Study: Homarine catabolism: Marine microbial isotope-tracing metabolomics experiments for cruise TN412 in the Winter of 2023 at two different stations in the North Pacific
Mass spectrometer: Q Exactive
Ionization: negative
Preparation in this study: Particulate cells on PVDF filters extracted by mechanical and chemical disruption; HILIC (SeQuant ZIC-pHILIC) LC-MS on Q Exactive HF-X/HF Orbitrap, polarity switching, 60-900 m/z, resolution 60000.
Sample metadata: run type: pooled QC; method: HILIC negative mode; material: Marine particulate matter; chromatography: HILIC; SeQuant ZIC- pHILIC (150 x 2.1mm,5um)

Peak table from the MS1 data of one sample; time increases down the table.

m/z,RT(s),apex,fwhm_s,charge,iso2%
61.027,1080,6.2e4,9,-,-
228.089,1081,8.7e4,29,-,-
180.077,1081,6.2e4,14,-,-
219.088,1081,6.1e4,13,-,-
168.077,1081,5.2e4,27,-,-
61.017,1082,4.4e5,7,-,-
236.915,1082,5.7e4,36,-,-
244.904,1082,4.6e4,7,-,-
112.936,1082,2.3e5,12,-,-
149.054,1082,4.5e4,43,-,-
107.024,1083,3.9e5,36,-,-
61.017,1083,2.6e5,9,-,-
97.040,1083,2.6e5,22,-,-
214.082,1083,1.1e5,7,-,-
96.044,1083,5.4e4,30,-,-
211.911,1083,5.2e4,6,-,-
125.071,1083,5.0e4,23,-,-
239.105,1083,4.7e4,31,-,-
130.040,1084,4.5e5,32,-,-
121.051,1084,4.1e5,14,-,-
149.035,1084,5.9e4,10,-,-
242.105,1084,4.7e4,9,-,-
92.025,1085,4.5e5,6,-,-
338.896,1085,4.6e4,28,-,-
97.003,1087,5.6e4,25,-,-
168.041,1087,5.0e4,59,-,-
226.054,1088,1.4e5,44,-,-
100.039,1088,1.2e5,18,-,-
112.998,1088,9.7e4,10,-,-
169.098,1088,5.1e4,13,-,-
210.059,1089,1.8e5,10,-,-
213.074,1089,1.6e5,8,-,-
93.019,1089,7.6e4,7,-,-
68.024,1089,6.5e4,7,-,-
157.007,1089,5.9e4,7,-,-
157.011,1089,4.7e4,19,-,-
96.019,1090,4.8e4,19,-,-
214.080,1091,1.6e5,59,-,-
137.940,1091,1.5e5,58,-,-
304.921,1093,6.2e4,91,-,-
206.952,1094,8.0e4,7,-,-
262.908,1094,5.2e4,23,-,-
93.020,1095,5.4e4,10,-,-
248.922,1097,5.0e4,29,-,-
239.923,1098,4.6e4,7,-,-
109.941,1099,5.9e4,77,-,-
312.902,1099,5.0e4,25,-,-
61.003,1100,1.6e5,5,-,-
214.082,1100,1.2e5,7,-,-
135.944,1101,3.4e5,62,-,-
132.983,1101,2.4e5,112,-,-
203.929,1101,5.9e4,79,-,-
150.959,1101,4.5e4,15,-,-
184.938,1102,6.6e4,43,-,-
107.036,1104,4.3e5,7,-,-
212.236,1104,5.6e4,28,-,-
114.933,1104,4.7e4,23,-,-
265.911,1105,8.2e4,11,-,-
211.912,1105,8.1e4,7,-,-
149.962,1105,4.6e4,52,-,-
61.017,1106,3.6e5,8,-,-
256.947,1108,5.1e4,121,-,-
286.889,1109,7.8e4,54,-,-
61.036,1109,6.4e4,59,-,-
135.019,1111,4.5e4,8,-,-
295.888,1112,4.5e4,7,-,-
338.896,1112,4.5e4,34,-,-
238.949,1116,9.1e4,81,-,-
145.097,1117,7.8e4,19,-,-
214.082,1124,8.5e4,6,-,-
177.041,1124,4.9e4,10,-,-
244.904,1124,8.8e4,17,-,-
196.062,1125,5.3e4,9,-,-
107.037,1127,5.9e4,19,-,-
289.897,1128,4.8e4,50,-,-
236.915,1130,6.2e4,12,-,-
248.922,1130,4.5e4,7,-,-
223.925,1134,4.7e4,12,-,-
61.017,1135,2.3e5,4,-,-
61.001,1135,1.6e5,6,-,-
107.024,1137,2.8e5,16,-,-
125.035,1139,1.7e5,18,-,-
115.014,1139,5.4e4,12,-,-
93.045,1139,4.6e4,28,-,-
133.051,1140,2.9e5,22,-,-
117.020,1140,6.9e4,44,-,-
171.138,1140,6.7e4,21,-,-
94.963,1140,4.7e4,30,-,-
112.051,1140,4.7e4,15,-,-
61.017,1144,3.2e5,11,-,-
340.846,1144,4.7e4,10,-,-
282.856,1146,6.0e4,11,-,-
278.872,1146,4.8e4,8,-,-
78.958,1147,2.0e5,12,-,-
260.874,1147,1.2e5,11,-,-
300.854,1147,8.0e4,16,-,-
260.861,1147,6.0e4,12,-,-
138.931,1148,1.0e5,16,-,-
61.002,1150,1.7e5,8,-,-
82.040,1151,4.1e5,42,-,-
107.024,1151,3.7e5,29,-,-
107.043,1151,2.9e5,33,-,-
117.020,1151,9.3e4,4,-,-
232.084,1151,5.1e4,20,-,-
178.073,1151,5.1e4,9,-,-
219.088,1151,4.5e4,5,-,-
71.013,1152,4.5e4,28,-,-
128.034,1155,4.5e4,33,-,-
196.062,1156,6.4e4,40,-,-
211.074,1156,4.5e4,15,-,-
198.078,1157,1.2e5,40,-,-
189.041,1157,5.0e4,9,-,-
148.062,1159,4.7e4,48,-,-
190.062,1159,4.4e4,7,-,-
141.030,1159,4.4e4,7,-,-
150.066,1160,3.7e5,64,-,-
61.017,1160,2.9e5,11,-,-
184.062,1160,8.8e4,50,-,-
117.020,1160,8.2e4,11,-,-
199.062,1160,5.7e4,64,-,-
207.088,1160,4.8e4,27,-,-
143.107,1161,1.6e5,123,-,-
176.082,1161,6.0e4,40,-,-
116.034,1161,5.1e4,17,-,-
115.029,1163,7.3e4,57,-,-
155.035,1163,6.0e4,16,-,-
61.004,1164,5.1e4,26,-,-
76.987,1166,4.4e5,5,-,-
215.010,1166,4.9e4,98,-,-
245.914,1167,5.3e4,15,-,-
314.881,1167,4.8e4,27,-,-
174.940,1167,4.7e4,36,-,-
248.922,1167,4.7e4,5,-,-
173.104,1168,1.7e5,21,-,-
123.038,1170,6.2e4,32,-,-
172.051,1170,5.7e4,50,-,-
96.044,1170,5.6e4,59,-,-
131.082,1170,5.3e4,20,-,-
167.057,1171,4.8e4,19,-,-
149.082,1171,4.5e4,21,-,-
152.046,1173,2.1e5,29,-,-
164.082,1173,1.1e5,5,-,-
201.078,1173,1.1e5,43,-,-
107.037,1173,7.6e4,43,-,-
190.062,1173,6.1e4,19,-,-
243.100,1173,6.1e4,22,-,-
162.030,1173,6.0e4,24,-,-
125.071,1173,5.7e4,15,-,-
180.077,1173,5.6e4,12,-,-
255.100,1173,5.5e4,19,-,-
168.041,1173,4.7e4,32,-,-
96.019,1173,4.7e4,11,-,-
158.054,1173,4.6e4,8,-,-
155.045,1173,4.6e4,33,-,-
168.077,1173,4.6e4,27,-,-
66.009,1173,4.3e5,51,-,-
99.019,1173,2.1e5,39,-,-
94.029,1173,1.8e5,58,-,-
173.083,1173,1.3e5,35,-,-
114.019,1173,1.2e5,105,-,-
94.004,1173,1.2e5,4,-,-
61.017,1176,4.4e5,6,-,-
61.027,1176,7.8e4,139,-,-
203.057,1177,5.4e4,52,-,-
115.050,1178,4.7e4,52,-,-
61.001,1179,3.7e5,22,-,-
148.961,1179,2.4e5,203,-,-
147.030,1179,8.6e4,22,-,-
177.041,1179,5.5e4,50,-,-
185.083,1180,8.7e4,29,-,-
255.100,1180,5.0e4,18,-,-
97.040,1182,2.9e5,65,-,-
230.105,1182,6.4e4,33,-,-
229.084,1182,6.1e4,14,-,-
226.073,1182,5.6e4,12,-,-
153.030,1182,5.1e4,39,-,-
232.924,1183,5.2e4,6,-,-
149.962,1183,4.9e4,7,-,-
80.964,1184,4.1e5,226,-,-
93.033,1186,3.2e5,147,-,-
61.018,1186,2.2e5,7,-,-
185.046,1186,7.1e4,24,-,-
265.910,1186,6.8e4,14,-,-
211.912,1186,6.4e4,6,-,-
61.017,1187,3.8e5,6,-,-
132.983,1187,2.2e5,105,-,-
101.060,1187,1.5e5,15,-,-
112.985,1187,5.1e4,49,-,-
89.013,1187,2.4e5,25,-,-
236.915,1187,5.7e4,24,-,-
155.036,1187,5.1e4,29,-,-
117.020,1188,1.0e5,7,-,-
85.003,1188,4.8e4,13,-,-
128.034,1188,4.5e4,34,-,-
95.979,1188,4.5e4,38,-,-
318.858,1189,5.9e4,15,-,-
225.089,1191,7.0e4,14,-,-
241.085,1191,5.3e4,10,-,-
71.013,1191,5.2e4,9,-,-
207.088,1191,4.9e4,34,-,-
338.896,1191,4.5e4,34,-,-
93.028,1191,4.5e4,40,-,-
61.017,1192,2.5e5,7,-,-
188.939,1192,5.4e4,15,-,-
76.987,1194,4.6e5,7,-,-
107.024,1194,4.4e5,17,-,-
108.019,1194,3.4e5,79,-,-
99.019,1194,2.0e5,27,-,-
119.035,1194,6.4e4,8,-,-
289.897,1194,5.2e4,12,-,-
182.056,1194,4.7e4,8,-,-
346.878,1195,5.5e4,44,-,-
243.100,1195,5.0e4,6,-,-
286.889,1196,6.1e4,96,-,-
245.914,1196,4.4e4,27,-,-
214.081,1199,1.3e5,79,-,-
126.030,1202,6.0e4,13,-,-
116.024,1202,2.2e5,8,-,-
107.037,1202,7.1e4,12,-,-
203.929,1202,6.2e4,51,-,-
121.059,1202,4.5e4,42,-,-
61.017,1203,2.6e5,7,-,-
314.881,1207,4.9e4,16,-,-
94.992,1210,1.4e5,67,-,-
289.897,1210,4.6e4,13,-,-
117.091,1210,4.5e4,22,-,-
236.915,1211,7.2e4,23,-,-
76.987,1212,3.6e5,6,-,-
61.001,1212,3.6e5,41,-,-
101.060,1212,1.4e5,47,-,-
76.990,1213,2.0e5,334,-,-
213.074,1215,1.3e5,9,-,-
85.003,1216,5.4e4,8,-,-
96.019,1217,4.7e4,62,-,-
82.040,1217,4.3e5,37,-,-
134.071,1217,1.3e5,30,-,-
182.056,1217,5.1e4,23,-,-
232.084,1217,4.8e4,24,-,-
92.013,1217,4.6e4,14,-,-
99.055,1217,4.5e4,20,-,-
96.008,1218,1.6e5,8,-,-
107.037,1218,8.2e4,9,-,-
156.041,1218,5.2e4,6,-,-
160.070,1218,4.8e4,17,-,-
123.038,1218,4.7e4,41,-,-
190.918,1220,5.3e4,145,-,-
338.896,1220,5.2e4,29,-,-
248.922,1222,4.6e4,9,-,-
61.017,1226,3.5e5,9,-,-
173.046,1226,2.2e5,5,-,-
135.055,1226,1.6e5,87,-,-
127.050,1226,1.3e5,6,-,-
214.081,1226,1.2e5,120,-,-
138.030,1226,1.2e5,55,-,-
119.060,1226,1.0e5,21,-,-
196.062,1226,5.7e4,62,-,-
147.056,1226,5.4e4,106,-,-
243.100,1226,5.2e4,19,-,-
128.034,1226,5.0e4,52,-,-
222.930,1226,4.6e4,102,-,-
92.032,1227,9.9e4,7,-,-
158.046,1227,8.0e4,8,-,-
200.094,1227,7.0e4,5,-,-
230.105,1227,4.7e4,33,-,-
155.045,1228,4.9e4,19,-,-
76.987,1230,3.2e5,14,-,-
182.056,1231,4.6e4,19,-,-
99.925,1231,4.4e4,7,-,-
255.100,1233,5.1e4,42,-,-
245.914,1233,4.5e4,37,-,-
226.073,1236,4.7e4,23,-,-
117.928,1237,4.8e4,72,-,-
214.933,1240,8.5e4,76,-,-
156.041,1242,4.8e4,15,-,-
236.915,1245,4.7e4,7,-,-
230.105,1246,5.7e4,7,-,-
219.088,1246,4.8e4,30,-,-
229.084,1246,4.6e4,29,-,-
168.077,1247,4.9e4,23,-,-
146.071,1248,1.7e5,26,-,-
137.046,1248,1.1e5,6,-,-
174.078,1248,1.1e5,6,-,-
142.040,1248,9.6e4,16,-,-
211.074,1248,5.6e4,25,-,-
160.070,1248,5.1e4,8,-,-
192.077,1248,4.9e4,43,-,-
141.965,1250,5.2e4,7,-,-
61.017,1251,3.9e5,8,-,-
143.107,1251,1.5e5,34,-,-
218.068,1251,4.8e4,44,-,-
133.984,1252,6.7e4,44,-,-
174.940,1252,5.9e4,42,-,-
171.138,1252,5.1e4,16,-,-
61.036,1253,7.7e4,41,-,-
338.896,1254,4.5e4,18,-,-
162.078,1255,7.1e4,24,-,-
127.014,1257,5.5e4,37,-,-
71.013,1257,5.5e4,52,-,-
126.019,1257,5.4e4,16,-,-
167.057,1257,5.2e4,47,-,-
122.054,1257,5.1e4,25,-,-
141.066,1257,5.0e4,98,-,-
178.073,1257,4.8e4,27,-,-
66.017,1257,4.7e4,6,-,-
112.003,1257,4.7e4,18,-,-
108.019,1258,3.0e5,33,-,-
191.093,1261,8.8e4,142,-,-
204.089,1261,8.7e4,8,-,-
141.030,1261,7.4e4,13,-,-
146.046,1261,5.0e4,6,-,-
230.068,1261,4.6e4,5,-,-
83.032,1261,4.6e4,24,-,-
229.084,1261,4.6e4,25,-,-
174.067,1261,1.2e5,12,-,-
228.089,1261,7.7e4,18,-,-
156.056,1261,7.4e4,30,-,-
108.044,1261,5.6e4,11,-,-
155.036,1261,5.6e4,37,-,-
92.013,1261,4.7e4,35,-,-
241.084,1261,4.6e4,22,-,-
220.084,1261,4.4e4,11,-,-
90.009,1262,4.6e5,30,-,-
118.040,1262,4.5e5,63,-,-
159.067,1262,4.3e5,15,-,-
93.008,1262,4.2e5,16,-,-
121.040,1262,3.4e5,48,-,-
171.067,1262,3.3e5,16,-,-
147.067,1262,2.8e5,56,-,-
116.024,1262,2.4e5,25,-,-
73.016,1262,2.1e5,6,-,-
172.062,1262,1.7e5,22,-,-
120.019,1262,1.5e5,11,-,-
201.078,1262,1.3e5,22,-,-
160.062,1262,1.2e5,10,-,-
79.029,1262,1.1e5,14,-,-
188.057,1262,1.1e5,8,-,-
117.020,1262,1.0e5,14,-,-
117.045,1262,8.8e4,15,-,-
183.067,1262,8.3e4,8,-,-
115.029,1262,8.3e4,18,-,-
108.039,1262,7.8e4,26,-,-
169.051,1262,7.8e4,8,-,-
203.094,1262,7.0e4,8,-,-
199.062,1262,6.9e4,30,-,-
232.084,1262,6.9e4,22,-,-
217.073,1262,6.7e4,14,-,-
199.073,1262,6.0e4,5,-,-
119.035,1262,6.0e4,22,-,-
185.046,1262,6.0e4,12,-,-
135.038,1262,5.6e4,33,-,-
207.088,1262,5.4e4,31,-,-
153.030,1262,5.4e4,21,-,-
244.084,1262,5.3e4,8,-,-
123.067,1262,4.9e4,13,-,-
304.921,1262,4.8e4,30,-,-
255.100,1262,4.5e4,7,-,-
110.035,1263,4.8e5,49,-,-
186.078,1263,2.0e5,50,-,-
144.056,1263,1.9e5,10,-,-
191.057,1263,1.3e5,9,-,-
94.004,1263,1.1e5,18,-,-
176.046,1263,8.5e4,11,-,-
162.030,1263,8.0e4,10,-,-
107.037,1263,7.6e4,42,-,-
158.072,1263,6.9e4,32,-,-
230.105,1263,6.9e4,8,-,-
190.062,1263,6.7e4,21,-,-
112.051,1263,5.9e4,28,-,-
155.045,1263,5.9e4,11,-,-
164.065,1263,5.5e4,60,-,-
243.100,1263,5.3e4,22,-,-
314.882,1263,5.2e4,56,-,-
174.974,1263,4.8e4,22,-,-
156.041,1263,4.7e4,11,-,-
137.071,1263,4.5e4,28,-,-
188.954,1265,9.6e4,33,-,-
262.908,1266,5.1e4,12,-,-
142.962,1266,4.7e4,19,-,-
116.928,1267,3.0e5,157,-,-
171.138,1268,4.7e4,22,-,-
245.914,1270,5.3e4,9,-,-
212.876,1273,4.5e4,13,-,-
117.020,1274,1.2e5,12,-,-
210.078,1274,7.5e4,18,-,-
125.071,1274,4.6e4,20,-,-
192.077,1274,4.4e4,9,-,-
121.059,1275,4.6e4,58,-,-
61.001,1276,3.6e5,115,-,-
143.107,1276,1.8e5,103,-,-
143.035,1278,7.8e4,26,-,-
255.100,1278,5.5e4,7,-,-
66.017,1278,4.5e4,23,-,-
93.045,1279,6.0e4,48,-,-
61.036,1279,5.1e4,14,-,-
214.082,1283,8.9e4,9,-,-
61.017,1284,3.0e5,11,-,-
61.017,1284,2.4e5,11,-,-
61.002,1284,1.3e5,8,-,-
211.912,1284,5.2e4,15,-,-
222.915,1285,1.1e5,123,-,-
